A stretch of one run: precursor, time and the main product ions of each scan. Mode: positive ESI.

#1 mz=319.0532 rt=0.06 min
[57.0706, 6]
[217.1115, 27]
[217.1247, 47]
[231.9948, 100]
[250.0053, 91]
[255.0108, 51]
[273.0211, 21]
[296.0703, 12]
[301.1423, 10]
[301.1807, 7]

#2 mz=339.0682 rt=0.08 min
[84.9602, 64]
[102.9706, 13]
[120.9810, 9]
[288.0574, 20]
[298.0420, 16]
[306.0675, 11]
[315.8849, 4]
[316.0523, 100]
[334.0625, 22]
[339.0678, 6]

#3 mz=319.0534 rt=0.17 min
[103.9154, 4]
[213.9851, 5]
[231.9952, 100]
[241.1227, 5]
[250.0056, 81]
[255.0107, 47]
[259.1332, 4]
[273.0211, 13]
[296.0720, 6]
[301.1429, 8]

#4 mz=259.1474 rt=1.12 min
[81.0703, 37]
[83.0860, 41]
[107.0860, 42]
[184.0841, 43]
[235.9120, 39]
[235.9872, 58]
[236.0170, 45]
[244.1053, 100]
[245.1746, 70]
[253.9986, 57]

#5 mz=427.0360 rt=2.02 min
[216.1853, 7]
[241.1180, 2]
[244.0814, 2]
[269.1131, 37]
[271.1287, 16]
[283.1289, 2]
[285.1077, 3]
[299.1235, 5]
[300.1313, 2]
[427.0357, 100]

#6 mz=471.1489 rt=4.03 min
[253.0859, 51]
[273.1118, 54]
[343.1175, 62]
[357.0966, 49]
[361.1293, 52]
[371.1119, 62]
[393.1161, 67]
[407.1338, 49]
[435.1297, 60]
[471.1454, 100]

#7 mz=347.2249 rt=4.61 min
[95.0860, 10]
[158.1175, 15]
[159.1212, 12]
[176.1283, 9]
[227.1065, 10]
[241.1223, 9]
[301.1062, 8]
[301.1417, 11]
[329.1345, 10]
[347.2240, 100]

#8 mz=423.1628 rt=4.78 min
[341.1364, 38]
[345.1303, 39]
[359.1100, 38]
[359.1471, 53]
[377.1205, 48]
[387.1437, 63]
[391.1465, 48]
[405.1175, 50]
[405.1563, 60]
[423.1677, 100]

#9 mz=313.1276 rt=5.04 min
[175.0753, 21]
[207.1018, 25]
[217.0861, 22]
[235.0965, 37]
[253.1069, 25]
[263.0916, 23]
[267.1224, 24]
[281.1019, 25]
[295.1172, 29]
[313.1256, 100]

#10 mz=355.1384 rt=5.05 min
[217.0858, 66]
[231.1013, 67]
[249.1123, 68]
[263.1041, 96]
[277.1069, 80]
[291.0976, 86]
[291.1222, 64]
[305.1010, 67]
[323.1275, 100]
[337.1245, 86]

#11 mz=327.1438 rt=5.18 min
[189.0910, 66]
[203.1064, 62]
[219.2064, 62]
[231.1017, 63]
[249.1120, 91]
[263.1273, 69]
[277.1070, 69]
[295.1176, 62]
[309.1318, 100]
[327.1414, 96]

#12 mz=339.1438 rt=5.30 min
[201.0911, 29]
[215.1068, 34]
[219.1014, 32]
[233.1171, 32]
[261.1118, 41]
[275.1276, 30]
[279.1233, 32]
[293.1368, 30]
[321.1320, 45]
[339.1410, 100]

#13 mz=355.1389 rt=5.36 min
[231.1017, 78]
[249.1128, 65]
[259.0965, 62]
[277.1070, 98]
[291.1219, 64]
[305.1014, 67]
[309.1314, 75]
[323.1125, 62]
[337.1270, 89]
[355.1358, 100]

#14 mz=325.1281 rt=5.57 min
[205.0859, 31]
[219.1017, 38]
[233.0810, 33]
[247.0964, 39]
[265.1073, 43]
[279.1227, 36]
[293.1014, 35]
[307.1168, 38]
[307.1526, 45]
[325.1268, 100]

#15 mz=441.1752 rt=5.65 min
[285.1118, 83]
[303.1228, 72]
[331.1177, 72]
[345.1334, 100]
[363.1430, 89]
[373.1275, 82]
[377.1227, 94]
[391.1389, 91]
[405.1544, 73]
[423.1657, 73]

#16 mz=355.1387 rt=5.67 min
[217.0858, 74]
[231.1017, 86]
[249.1123, 65]
[263.0918, 65]
[277.1070, 100]
[295.1174, 71]
[305.1017, 60]
[323.1117, 64]
[337.1276, 95]
[355.1353, 97]

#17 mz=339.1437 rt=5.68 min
[201.0910, 32]
[219.1016, 41]
[233.1172, 37]
[261.1119, 51]
[279.1222, 46]
[293.1378, 42]
[307.1155, 38]
[321.1325, 50]
[321.1683, 32]
[339.1413, 100]

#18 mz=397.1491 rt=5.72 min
[231.1017, 43]
[259.0967, 46]
[273.1119, 42]
[319.1173, 65]
[333.1325, 40]
[337.1268, 42]
[347.1120, 44]
[379.1372, 58]
[379.1750, 42]
[397.1465, 100]

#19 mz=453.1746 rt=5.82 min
[220.9499, 31]
[343.1175, 29]
[357.1330, 47]
[375.1430, 48]
[389.1580, 40]
[403.1381, 39]
[417.1545, 30]
[435.1293, 34]
[435.1652, 54]
[453.1733, 100]

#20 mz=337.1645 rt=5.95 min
[216.8548, 35]
[231.1015, 39]
[259.0964, 39]
[259.1328, 35]
[273.1485, 37]
[277.1064, 41]
[291.1222, 37]
[291.1585, 38]
[319.1532, 57]
[337.1616, 100]

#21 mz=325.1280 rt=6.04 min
[205.0857, 45]
[219.1017, 45]
[247.0964, 44]
[265.1068, 40]
[279.1224, 37]
[293.1004, 40]
[293.1380, 35]
[307.1175, 35]
[307.1527, 51]
[325.1264, 100]

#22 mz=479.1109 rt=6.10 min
[89.0425, 35]
[91.0547, 20]
[93.0703, 21]
[105.0703, 26]
[117.0700, 25]
[119.0857, 22]
[131.0857, 23]
[133.1014, 18]
[220.8069, 27]
[479.1119, 100]

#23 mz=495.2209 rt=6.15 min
[95.0496, 68]
[357.1331, 79]
[371.1493, 70]
[385.1281, 87]
[399.1437, 100]
[417.1532, 89]
[431.1693, 66]
[445.1498, 77]
[459.1639, 65]
[477.1765, 94]

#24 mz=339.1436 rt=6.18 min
[201.0909, 34]
[233.1172, 39]
[247.0950, 32]
[261.1121, 47]
[279.1209, 42]
[293.1375, 34]
[307.1143, 36]
[321.1326, 46]
[321.1685, 31]
[339.1405, 100]

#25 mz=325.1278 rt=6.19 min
[205.0860, 25]
[218.8266, 25]
[219.1014, 30]
[247.0965, 31]
[247.1332, 25]
[265.1071, 37]
[279.1227, 24]
[293.1007, 29]
[307.1530, 36]
[325.1263, 100]

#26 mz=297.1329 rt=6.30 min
[177.0910, 50]
[191.1065, 55]
[205.0860, 50]
[216.9652, 66]
[219.1017, 64]
[237.1121, 63]
[251.1278, 41]
[265.1070, 62]
[279.1228, 44]
[297.1318, 100]

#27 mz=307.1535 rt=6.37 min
[83.0497, 14]
[187.1117, 13]
[229.1223, 14]
[247.0964, 16]
[247.1326, 17]
[261.1482, 12]
[275.1271, 12]
[289.1065, 11]
[289.1429, 18]
[307.1519, 100]

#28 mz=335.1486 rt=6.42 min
[215.1066, 20]
[218.2742, 19]
[229.1223, 23]
[257.1170, 23]
[271.1331, 20]
[275.1270, 25]
[289.1435, 27]
[303.1206, 19]
[317.1383, 29]
[335.1470, 100]

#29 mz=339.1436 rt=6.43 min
[201.0911, 31]
[219.1018, 34]
[247.0963, 35]
[261.1122, 37]
[279.1218, 42]
[293.1379, 30]
[307.1168, 34]
[321.1326, 37]
[321.1684, 30]
[339.1411, 100]

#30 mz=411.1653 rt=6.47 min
[218.0103, 71]
[273.1126, 39]
[301.1067, 47]
[319.1169, 50]
[333.1325, 73]
[351.1434, 43]
[361.1278, 41]
[379.1380, 50]
[393.1540, 44]
[411.1628, 100]

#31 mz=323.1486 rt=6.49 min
[203.1067, 32]
[217.1222, 29]
[231.1016, 25]
[245.1172, 39]
[259.1328, 25]
[263.1276, 35]
[277.1432, 31]
[291.1222, 28]
[305.1376, 40]
[323.1467, 100]

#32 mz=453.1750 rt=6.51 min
[220.1327, 30]
[315.1216, 25]
[343.1177, 26]
[357.1329, 25]
[361.1285, 30]
[375.1435, 43]
[389.1594, 28]
[403.1384, 35]
[435.1641, 28]
[453.1735, 100]

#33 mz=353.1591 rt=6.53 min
[215.1068, 33]
[233.1172, 34]
[261.1118, 42]
[275.1277, 52]
[293.1377, 43]
[303.1222, 34]
[307.1527, 40]
[321.1319, 44]
[335.1480, 49]
[353.1567, 100]

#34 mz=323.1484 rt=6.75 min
[203.1068, 23]
[217.1223, 28]
[217.2283, 28]
[231.1019, 24]
[245.1174, 32]
[263.1279, 28]
[277.1432, 26]
[291.1217, 25]
[305.1378, 30]
[323.1470, 100]

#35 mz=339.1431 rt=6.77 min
[215.1066, 12]
[219.1015, 18]
[233.1177, 13]
[247.0963, 14]
[261.1123, 19]
[279.1222, 19]
[289.1067, 12]
[307.1163, 14]
[321.1685, 15]
[339.1413, 100]

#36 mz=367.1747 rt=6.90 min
[215.1065, 41]
[257.1170, 46]
[261.1123, 42]
[289.1431, 65]
[307.1525, 41]
[317.1383, 56]
[321.1685, 50]
[335.1483, 55]
[349.1640, 71]
[367.1726, 100]

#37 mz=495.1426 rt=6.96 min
[85.0654, 14]
[93.0705, 23]
[105.0704, 14]
[131.0859, 15]
[133.1014, 16]
[145.1012, 21]
[159.1171, 16]
[385.1286, 14]
[417.1548, 17]
[495.1441, 100]

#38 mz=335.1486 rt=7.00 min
[215.1065, 22]
[229.1224, 19]
[243.1013, 17]
[257.1172, 22]
[275.1276, 28]
[289.1432, 29]
[303.1220, 20]
[317.1383, 28]
[317.1740, 24]
[335.1471, 100]

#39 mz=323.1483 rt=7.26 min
[203.1067, 16]
[217.1221, 18]
[231.1017, 17]
[245.1175, 23]
[263.1273, 25]
[273.1120, 14]
[291.1218, 25]
[305.1375, 21]
[305.1739, 21]
[323.1468, 100]

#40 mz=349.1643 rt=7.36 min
[217.0770, 20]
[243.1382, 26]
[271.1326, 32]
[289.1067, 20]
[289.1434, 27]
[303.1585, 22]
[317.1377, 30]
[331.1540, 33]
[331.1902, 26]
[349.1629, 100]

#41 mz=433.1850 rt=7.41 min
[219.2166, 17]
[219.2301, 13]
[313.1432, 12]
[341.1741, 15]
[355.1539, 16]
[373.1639, 15]
[401.1594, 17]
[415.1746, 20]
[415.2104, 16]
[433.1835, 100]

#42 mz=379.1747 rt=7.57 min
[241.1222, 22]
[287.1278, 21]
[301.1434, 31]
[315.1590, 19]
[319.1528, 24]
[329.1385, 19]
[333.1693, 21]
[347.1478, 25]
[361.1639, 26]
[379.1732, 100]

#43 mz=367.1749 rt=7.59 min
[229.1223, 23]
[247.1330, 24]
[271.1328, 23]
[275.1269, 26]
[289.1433, 36]
[307.1530, 26]
[317.1378, 24]
[335.1480, 27]
[349.1629, 36]
[367.1726, 100]

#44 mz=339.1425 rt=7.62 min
[218.2723, 15]
[219.1014, 12]
[247.0970, 10]
[261.1126, 12]
[261.1482, 10]
[279.1218, 10]
[307.1166, 12]
[307.1532, 10]
[321.1691, 11]
[339.1410, 100]

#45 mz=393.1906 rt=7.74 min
[217.2666, 40]
[297.1488, 25]
[301.1434, 24]
[315.1589, 32]
[333.1689, 29]
[343.1543, 32]
[361.1267, 27]
[361.1638, 35]
[375.1795, 40]
[393.1887, 100]

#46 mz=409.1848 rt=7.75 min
[257.1182, 24]
[271.1326, 36]
[299.1274, 34]
[317.1389, 31]
[331.1531, 33]
[345.1332, 26]
[359.1492, 30]
[377.1588, 35]
[391.1749, 37]
[409.1837, 100]

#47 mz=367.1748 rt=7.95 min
[215.1067, 23]
[229.1224, 26]
[257.1173, 24]
[275.1279, 29]
[289.1435, 30]
[307.1529, 29]
[317.1383, 23]
[335.1474, 40]
[349.1621, 23]
[367.1723, 100]

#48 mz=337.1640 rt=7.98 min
[217.1221, 17]
[231.1381, 14]
[245.1170, 17]
[259.1335, 19]
[277.1434, 20]
[287.1271, 14]
[291.1581, 14]
[305.1377, 26]
[319.1534, 24]
[337.1625, 100]

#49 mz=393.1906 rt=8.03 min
[255.1380, 8]
[301.1430, 7]
[315.1583, 10]
[333.1683, 9]
[343.1534, 8]
[347.1844, 7]
[361.1284, 7]
[361.1645, 12]
[375.1804, 13]
[393.1881, 100]

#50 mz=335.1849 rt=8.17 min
[215.1067, 20]
[243.1016, 17]
[257.1172, 19]
[257.1534, 22]
[275.1269, 21]
[275.1642, 20]
[303.1591, 25]
[317.1386, 19]
[317.1737, 24]
[335.1834, 100]

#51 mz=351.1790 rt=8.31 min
[245.1172, 9]
[259.1331, 9]
[273.1484, 12]
[291.1229, 7]
[291.1588, 9]
[301.1430, 9]
[305.1736, 8]
[319.1534, 11]
[333.1694, 13]
[351.1780, 100]

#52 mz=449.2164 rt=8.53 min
[83.0498, 12]
[95.0860, 15]
[311.1645, 14]
[339.1597, 12]
[357.1694, 14]
[371.1850, 16]
[417.1553, 11]
[417.1911, 17]
[431.2058, 16]
[449.2150, 100]

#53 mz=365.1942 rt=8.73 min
[220.9583, 7]
[255.1373, 6]
[269.1532, 6]
[273.1487, 7]
[287.1641, 10]
[305.1732, 7]
[315.1588, 8]
[333.1685, 11]
[347.1837, 9]
[365.1937, 100]

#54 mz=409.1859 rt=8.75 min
[109.0651, 23]
[220.9591, 35]
[257.1172, 23]
[299.1276, 23]
[331.1901, 27]
[345.1694, 24]
[359.1846, 29]
[377.1588, 23]
[377.1974, 32]
[409.1834, 100]

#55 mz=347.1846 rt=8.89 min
[220.9562, 11]
[227.1065, 11]
[255.1380, 12]
[269.1532, 14]
[273.1479, 11]
[287.1638, 21]
[301.1793, 12]
[315.1588, 20]
[329.1744, 20]
[347.1838, 100]

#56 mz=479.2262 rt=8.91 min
[81.0705, 12]
[105.0703, 12]
[107.0856, 12]
[109.0652, 12]
[133.1012, 15]
[401.1959, 12]
[429.1894, 15]
[447.2008, 22]
[461.2537, 12]
[479.2249, 100]

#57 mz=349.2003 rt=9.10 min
[257.1175, 8]
[257.1537, 8]
[271.1695, 10]
[289.1424, 8]
[289.1796, 11]
[299.1641, 9]
[303.1945, 10]
[317.1749, 16]
[331.1899, 13]
[349.1993, 100]

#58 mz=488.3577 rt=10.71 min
[69.0706, 67]
[81.0705, 75]
[95.0860, 100]
[107.0860, 61]
[109.1017, 88]
[121.1016, 79]
[123.1171, 54]
[215.2669, 85]
[361.2736, 79]
[488.3647, 69]

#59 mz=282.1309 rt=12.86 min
[54.9296, 1]
[94.9389, 1]
[152.1058, 1]
[209.1082, 1]
[237.0374, 1]
[282.1309, 100]

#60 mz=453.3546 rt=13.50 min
[71.0500, 2]
[124.0153, 3]
[218.9184, 14]
[218.9320, 11]
[453.3548, 100]

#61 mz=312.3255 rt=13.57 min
[73.0290, 2]
[100.1124, 1]
[102.9183, 1]
[130.1222, 1]
[137.8537, 1]
[184.0062, 1]
[213.0911, 2]
[224.1392, 1]
[301.7026, 2]
[312.3258, 100]

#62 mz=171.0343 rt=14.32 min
[72.0451, 3]
[78.9977, 5]
[88.9531, 11]
[89.0715, 7]
[97.0080, 39]
[120.0238, 33]
[130.0080, 50]
[143.0396, 7]
[148.0184, 100]
[171.0345, 23]

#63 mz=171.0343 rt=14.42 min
[78.9976, 5]
[88.9531, 9]
[89.0714, 7]
[97.0080, 40]
[120.0238, 32]
[130.0080, 50]
[143.0396, 5]
[146.9613, 4]
[148.0184, 100]
[171.0344, 17]

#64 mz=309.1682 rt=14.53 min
[189.0907, 14]
[203.1065, 15]
[217.0860, 16]
[221.1167, 14]
[231.1015, 19]
[231.1379, 15]
[249.1115, 15]
[277.1434, 15]
[291.1582, 14]
[309.1667, 100]

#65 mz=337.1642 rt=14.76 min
[217.0857, 38]
[231.1009, 41]
[231.1380, 35]
[259.1324, 36]
[273.1480, 36]
[277.1068, 34]
[291.1219, 35]
[301.1431, 32]
[319.1530, 62]
[337.1610, 100]

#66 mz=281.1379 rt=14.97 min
[121.1011, 25]
[161.0959, 23]
[175.1115, 27]
[203.1063, 36]
[221.1169, 38]
[235.1325, 35]
[249.1118, 32]
[263.1277, 33]
[263.1641, 24]
[281.1357, 100]

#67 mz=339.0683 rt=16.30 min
[84.9602, 71]
[102.9707, 15]
[111.1329, 4]
[120.9810, 5]
[288.0575, 27]
[298.0413, 19]
[301.6848, 4]
[306.0687, 11]
[316.0524, 100]
[334.0632, 25]

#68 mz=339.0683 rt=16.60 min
[84.9602, 70]
[102.9706, 13]
[218.9298, 42]
[288.0577, 35]
[298.0408, 20]
[306.0685, 9]
[315.8854, 7]
[316.0525, 100]
[334.0629, 24]
[339.0681, 6]

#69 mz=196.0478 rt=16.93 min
[57.0706, 61]
[113.9639, 100]
[125.9643, 9]
[131.9510, 9]
[131.9742, 64]
[145.0005, 9]
[149.9617, 16]
[154.9901, 9]
[164.0705, 8]
[172.9773, 21]

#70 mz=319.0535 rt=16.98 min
[65.8964, 5]
[213.1274, 6]
[213.9845, 9]
[231.9949, 100]
[245.0249, 6]
[250.0054, 81]
[255.0106, 46]
[273.0213, 15]
[296.0706, 8]
[301.1436, 7]

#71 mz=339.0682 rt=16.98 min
[84.9602, 71]
[102.9706, 15]
[120.9810, 4]
[217.2065, 18]
[217.2198, 38]
[288.0572, 30]
[298.0414, 20]
[306.0674, 9]
[316.0525, 100]
[334.0630, 23]

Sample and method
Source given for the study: environmental samples
Method: laboratory 8
Extract: PPL solid-phase extraction
Material: algae extract 5% in marine DOM
Project: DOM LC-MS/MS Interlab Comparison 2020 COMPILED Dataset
